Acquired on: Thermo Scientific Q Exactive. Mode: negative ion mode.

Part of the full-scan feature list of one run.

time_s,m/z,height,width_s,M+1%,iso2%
208,500.277,2.0e5,7,29,-
208,578.301,3.1e5,11,33,-
208,558.333,2.4e5,10,-,-
208,96.922,2.2e5,41,-,-
208,602.345,2.1e5,10,-,-
209,241.073,3.9e5,10,18,-
209,108.996,1.8e5,25,-,-
209,130.996,1.2e5,61,-,-
209,276.978,3.2e5,40,-,-
209,330.918,2.4e5,35,-,-
209,108.902,1.2e5,44,-,-
210,405.899,2.7e5,4,-,-
210,582.377,1.8e5,10,-,-
210,554.301,1.3e5,16,-,-
210,278.975,1.5e5,36,-,-
211,128.999,1.8e5,60,-,-
211,136.877,1.6e5,35,-,-
212,138.875,1.6e5,23,-,-
212,95.025,7.8e5,15,-,-
212,169.017,1.2e5,38,-,-
213,367.165,1.2e5,15,-,-
213,405.905,4.5e5,10,28,-
213,478.120,1.6e5,15,37,-
214,366.161,4.4e5,14,-,-
214,406.436,2.8e5,3,27,-
214,96.009,1.3e5,51,-,-
214,850.320,1.3e5,12,-,-
214,533.120,1.2e5,18,-,-
214,851.316,1.2e5,10,49,-
214,406.423,3.8e5,8,28,-
215,442.143,6.4e5,12,27,30
215,405.911,3.0e5,5,28,-
215,849.317,2.6e5,8,-,-
216,378.132,3.6e5,14,-,-
217,112.985,1.3e5,69,-,-
218,173.004,3.9e5,3,-,-
218,121.040,1.4e5,13,-,-
218,292.622,1.4e5,20,-,-
219,286.622,1.2e5,21,-,-
221,173.004,4.0e5,5,-,-
224,405.910,1.2e5,4,-,-
225,280.116,1.4e5,23,-,-
227,279.614,4.8e5,28,-,-
230,280.622,1.6e5,26,-,-
235,186.103,5.4e5,168,-,-
235,135.971,2.0e5,177,-,-
238,130.066,1.3e5,38,11,-
239,195.139,1.6e5,19,-,-
241,83.025,3.2e5,46,-,-
241,126.905,7.4e5,56,-,-
241,329.152,4.7e5,13,19,32
242,208.986,1.9e5,27,-,-
242,236.105,1.6e5,13,-,-
242,118.001,2.0e5,39,-,-
245,117.019,6.4e5,27,-,-
245,295.609,1.8e5,21,30,-
245,161.009,4.0e5,25,-,-
245,144.035,1.6e5,36,-,-
245,116.004,3.2e5,39,-,-
245,531.299,1.2e5,15,-,-
247,159.030,1.8e5,26,-,-
247,223.996,3.6e5,16,8,32
248,264.008,1.4e5,21,-,-
249,189.004,8.5e5,25,8,-
249,155.108,5.1e5,11,10,-
249,172.040,1.9e5,14,-,-
249,190.014,1.4e5,25,-,-
250,158.126,1.7e5,7,-,-
250,222.010,1.3e5,39,-,-
251,153.092,1.9e5,10,12,-
252,101.024,8.4e5,22,5,-
252,179.035,3.1e5,13,18,-
252,417.231,1.2e5,10,-,-
253,107.050,1.2e5,16,-,-
254,422.162,5.7e5,5,29,-
254,177.040,2.7e5,13,-,-
254,333.091,1.9e5,8,20,-
254,202.090,1.7e5,10,-,-
254,486.124,4.6e5,8,26,-
255,224.007,1.7e5,38,-,-
255,507.272,2.9e5,8,28,-
255,169.007,1.2e5,40,-,-
256,135.045,2.8e5,108,-,-
256,148.040,2.4e5,17,8,-
256,171.004,1.2e5,35,-,-
256,129.092,4.6e5,7,10,-
256,267.090,3.9e5,10,10,6
257,265.075,6.2e5,10,-,-
258,512.268,8.9e5,19,31,-
258,195.976,7.6e5,15,-,-
258,140.976,7.5e5,14,-,-
258,142.973,7.3e5,15,-,-
258,193.979,5.9e5,15,-,-
258,197.973,3.8e5,15,-,-
258,87.972,3.6e5,12,-,-
258,144.970,2.6e5,15,-,-
258,301.982,1.7e5,5,-,-
258,248.979,1.6e5,9,-,-
258,125.946,1.3e5,12,-,-
258,255.052,1.3e5,5,-,-
